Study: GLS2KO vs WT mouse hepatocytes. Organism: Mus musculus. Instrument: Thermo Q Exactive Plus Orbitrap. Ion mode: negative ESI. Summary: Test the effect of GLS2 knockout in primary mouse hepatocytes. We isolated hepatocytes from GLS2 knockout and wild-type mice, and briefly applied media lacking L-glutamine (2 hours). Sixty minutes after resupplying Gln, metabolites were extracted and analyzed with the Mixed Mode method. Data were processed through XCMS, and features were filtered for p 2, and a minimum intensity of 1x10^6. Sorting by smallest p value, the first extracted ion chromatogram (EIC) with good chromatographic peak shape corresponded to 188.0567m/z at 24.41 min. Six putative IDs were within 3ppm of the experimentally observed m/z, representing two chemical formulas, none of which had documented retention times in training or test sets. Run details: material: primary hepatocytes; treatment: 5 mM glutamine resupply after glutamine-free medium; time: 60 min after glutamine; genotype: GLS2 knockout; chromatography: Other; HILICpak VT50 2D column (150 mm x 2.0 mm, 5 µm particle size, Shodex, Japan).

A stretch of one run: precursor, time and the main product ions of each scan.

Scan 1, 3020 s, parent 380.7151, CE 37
126.9053:100 380.7156:14

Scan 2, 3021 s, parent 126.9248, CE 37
126.9054:100 127.0491:1

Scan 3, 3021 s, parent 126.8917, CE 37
126.9054:100 127.0499:1

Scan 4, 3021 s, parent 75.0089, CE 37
72.9933:6 75.0089:100

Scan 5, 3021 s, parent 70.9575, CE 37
56.6108:90 56.8667:87 68.5500:100

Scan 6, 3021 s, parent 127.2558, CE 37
126.9053:100

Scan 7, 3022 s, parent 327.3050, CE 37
105.9572:7 126.9051:100 146.0179:8 242.1920:8 292.7794:7

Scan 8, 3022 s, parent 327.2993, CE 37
50.4075:6 52.4655:4 53.8809:4 55.0146:5 61.5478:4 71.7785:4 78.2302:5 126.9053:100

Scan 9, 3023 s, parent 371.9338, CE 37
126.9052:100

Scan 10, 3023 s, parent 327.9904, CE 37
126.9053:100

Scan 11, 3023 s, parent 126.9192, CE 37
126.7563:1 126.9053:100 127.0492:1

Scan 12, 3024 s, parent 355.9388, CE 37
126.9052:100

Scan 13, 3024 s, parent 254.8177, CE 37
126.9053:100 254.8179:13

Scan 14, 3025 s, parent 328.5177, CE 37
126.9053:100

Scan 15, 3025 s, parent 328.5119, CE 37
126.9052:100

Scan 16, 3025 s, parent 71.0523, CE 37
55.4918:100 59.9718:96

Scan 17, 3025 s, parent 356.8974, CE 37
126.9053:100

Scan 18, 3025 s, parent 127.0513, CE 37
126.9053:100 127.0487:1

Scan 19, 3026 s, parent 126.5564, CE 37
126.9054:100 127.0495:1

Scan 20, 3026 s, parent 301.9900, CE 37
100.9464:7 102.0563:3 126.9054:100

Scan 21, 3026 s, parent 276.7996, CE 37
126.9054:100 276.8000:78

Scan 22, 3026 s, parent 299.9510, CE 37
98.9493:5 126.9053:100 254.8182:5

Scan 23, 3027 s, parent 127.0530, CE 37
126.9054:100 127.0492:1

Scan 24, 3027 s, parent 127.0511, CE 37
126.9052:100 127.0496:1

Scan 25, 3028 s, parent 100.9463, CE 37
84.9514:3 100.9463:100

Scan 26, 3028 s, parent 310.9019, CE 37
85.8800:24 126.9055:100 191.0298:27 289.2898:24

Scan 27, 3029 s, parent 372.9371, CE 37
70.6961:22 126.9054:100

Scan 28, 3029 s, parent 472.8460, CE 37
51.3106:8 65.3123:8 72.3984:18 72.8286:7 76.4989:7 81.9093:8 126.9052:100 299.8765:12

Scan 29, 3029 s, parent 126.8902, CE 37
126.9053:100

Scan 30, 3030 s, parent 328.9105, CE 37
126.9053:100

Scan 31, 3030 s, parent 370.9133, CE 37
126.9052:100

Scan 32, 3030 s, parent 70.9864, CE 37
56.1303:100

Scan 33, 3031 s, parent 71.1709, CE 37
60.9264:100 61.7511:92

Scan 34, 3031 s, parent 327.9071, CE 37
126.9053:100

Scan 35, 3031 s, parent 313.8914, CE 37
98.9493:4 126.9052:100

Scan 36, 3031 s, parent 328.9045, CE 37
126.9053:100

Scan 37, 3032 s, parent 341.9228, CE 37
126.9052:100

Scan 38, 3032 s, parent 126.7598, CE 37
126.9053:100

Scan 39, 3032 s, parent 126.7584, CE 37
126.9053:100 127.0490:1

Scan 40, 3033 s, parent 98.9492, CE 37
71.0038:1 82.9544:4 98.9493:100

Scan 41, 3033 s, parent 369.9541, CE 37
126.9053:100

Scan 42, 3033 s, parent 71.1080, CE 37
57.4797:88 58.9791:100 63.5141:97

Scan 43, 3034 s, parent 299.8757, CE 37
126.9053:100 254.8183:5

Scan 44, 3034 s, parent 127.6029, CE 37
126.9053:100 128.0354:2

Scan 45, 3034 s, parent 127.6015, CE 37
126.9052:100 128.0357:2

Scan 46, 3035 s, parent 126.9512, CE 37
126.9053:100

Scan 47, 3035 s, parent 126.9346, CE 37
126.9053:100 127.0486:1

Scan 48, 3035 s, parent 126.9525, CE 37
126.9054:100 127.0494:1

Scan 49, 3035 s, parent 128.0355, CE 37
55.2316:7 60.7044:8 73.9888:8 128.0356:100

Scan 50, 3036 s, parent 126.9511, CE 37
126.9053:100

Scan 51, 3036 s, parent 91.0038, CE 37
57.2989:7 65.1027:8 67.1934:7 70.4330:100

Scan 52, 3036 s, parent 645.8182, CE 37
126.9053:100 254.8192:9 262.0767:4 299.8761:30 308.7539:4

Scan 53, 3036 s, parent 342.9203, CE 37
126.9053:100

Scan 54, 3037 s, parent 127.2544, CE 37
126.9053:100

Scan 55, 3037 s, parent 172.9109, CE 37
51.2055:81 72.3952:100 114.6581:87 131.4406:84 147.0324:95 158.8158:96 167.8188:87

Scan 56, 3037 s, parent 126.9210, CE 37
126.9053:100

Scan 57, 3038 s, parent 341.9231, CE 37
126.9054:100

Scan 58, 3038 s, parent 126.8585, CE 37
126.9053:100 127.0498:1

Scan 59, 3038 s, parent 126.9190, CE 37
126.9054:100 127.0500:1

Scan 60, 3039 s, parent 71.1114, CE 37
58.8605:93 68.1809:100 68.8582:92

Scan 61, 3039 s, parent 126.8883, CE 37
126.9053:100

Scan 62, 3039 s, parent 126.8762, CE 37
126.9053:100

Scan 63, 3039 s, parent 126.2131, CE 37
66.8720:85 72.4084:100 77.8577:71

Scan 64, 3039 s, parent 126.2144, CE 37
64.0940:7 69.6050:8 72.4081:13 126.2136:100

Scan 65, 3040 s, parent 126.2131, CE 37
54.3601:44 57.2369:63 62.0119:48 71.1960:53 88.7117:48 123.9224:58 126.2131:100

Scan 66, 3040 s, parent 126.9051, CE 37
126.9053:100

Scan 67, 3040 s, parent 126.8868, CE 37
126.9053:100 127.0487:1

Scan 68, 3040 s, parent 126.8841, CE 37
126.9052:100 127.0493:1

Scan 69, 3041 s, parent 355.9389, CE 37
70.5825:4 126.9053:100

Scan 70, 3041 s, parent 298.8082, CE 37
64.5263:23 67.0251:21 98.2972:23 126.9055:100 153.6963:22 168.8645:22 188.3583:21 243.3630:20

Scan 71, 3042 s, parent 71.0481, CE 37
51.0517:100

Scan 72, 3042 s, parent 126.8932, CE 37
126.9053:100

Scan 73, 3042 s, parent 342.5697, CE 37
126.9054:100

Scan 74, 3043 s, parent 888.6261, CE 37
95.1324:71 155.0511:78 593.2286:94 599.8230:86 616.2402:100

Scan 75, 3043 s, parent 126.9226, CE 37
126.9053:100 127.0493:1

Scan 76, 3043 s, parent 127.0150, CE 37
126.9053:100 127.0496:1

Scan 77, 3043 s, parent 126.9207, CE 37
126.9053:100 127.0476:1

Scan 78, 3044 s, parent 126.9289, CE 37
126.9053:100

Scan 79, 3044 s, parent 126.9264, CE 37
126.9053:100 127.0495:1

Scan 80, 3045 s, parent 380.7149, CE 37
126.9053:100 380.7158:13

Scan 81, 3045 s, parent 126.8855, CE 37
126.9053:100 127.0483:1

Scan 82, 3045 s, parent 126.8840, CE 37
126.9053:100 127.0491:1

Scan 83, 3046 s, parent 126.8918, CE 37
126.9053:100 127.0516:1

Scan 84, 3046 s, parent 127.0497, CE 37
126.9053:100 127.0513:1

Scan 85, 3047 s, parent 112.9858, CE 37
68.9959:100 71.1173:16

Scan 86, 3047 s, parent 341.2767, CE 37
55.9163:10 59.4348:9 65.4717:9 72.3971:17 94.6931:9 117.1385:9 117.3560:9 126.9051:100 263.6483:10 277.4882:10

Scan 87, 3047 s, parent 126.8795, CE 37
126.9053:100 127.0507:1

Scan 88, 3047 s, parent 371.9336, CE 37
126.9054:100

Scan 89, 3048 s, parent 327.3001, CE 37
126.9053:100

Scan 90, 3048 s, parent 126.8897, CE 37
126.9053:100 127.0495:1

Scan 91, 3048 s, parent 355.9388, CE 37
126.9053:100
